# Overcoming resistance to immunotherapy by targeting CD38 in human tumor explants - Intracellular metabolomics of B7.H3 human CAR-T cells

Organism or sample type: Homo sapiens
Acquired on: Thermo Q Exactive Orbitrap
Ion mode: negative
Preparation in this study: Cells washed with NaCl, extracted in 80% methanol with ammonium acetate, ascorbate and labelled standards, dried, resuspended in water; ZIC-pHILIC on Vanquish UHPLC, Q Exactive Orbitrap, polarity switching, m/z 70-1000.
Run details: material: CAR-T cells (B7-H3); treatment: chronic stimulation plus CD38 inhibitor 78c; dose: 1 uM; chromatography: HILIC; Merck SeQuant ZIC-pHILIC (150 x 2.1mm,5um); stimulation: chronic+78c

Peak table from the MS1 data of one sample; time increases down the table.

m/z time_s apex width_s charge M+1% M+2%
130.041 284 5.4e5 7 - - -
147.067 284 4.9e5 8 - - -
240.051 284 4.0e5 25 - - -
213.088 284 3.9e5 17 - - -
113.024 284 3.4e5 57 - - -
173.082 284 3.3e5 14 - - -
144.056 284 3.1e5 8 - - -
350.036 286 4.7e5 29 - - -
141.019 286 4.5e5 50 - - -
337.067 286 3.9e5 41 - - -
328.980 286 2.8e5 22 - - -
183.006 286 1.7e5 19 - - -
347.042 286 1.7e5 17 - - -
89.024 287 1.0e6 32 - - -
221.030 287 9.5e5 31 1 8 -
153.019 287 5.0e5 32 - - -
163.908 287 1.6e5 29 - - -
133.014 287 1.6e5 119 - - -
392.017 287 1.6e5 21 - - -
171.067 288 9.7e5 5 - - -
157.052 288 8.5e5 5 - - -
121.052 288 8.2e5 5 - - -
118.041 288 5.6e5 5 - - -
130.041 288 4.8e5 5 - - -
147.067 288 4.3e5 5 - - -
200.094 288 3.7e5 15 - - -
172.062 288 3.3e5 5 - - -
243.061 288 2.0e5 23 - - -
221.066 289 9.9e5 36 1 13 -
303.061 289 2.0e5 28 - - -
171.029 292 7.2e5 39 - - -
271.045 292 2.2e5 43 - - -
284.040 292 1.9e5 41 - - -
242.030 293 2.3e5 38 - - -
479.068 293 2.3e5 31 - - -
322.135 293 1.6e5 12 - - -
145.052 294 1.4e6 5 - - -
121.052 294 9.9e5 5 - - -
171.067 294 9.7e5 5 - - -
307.112 294 8.6e5 58 - - -
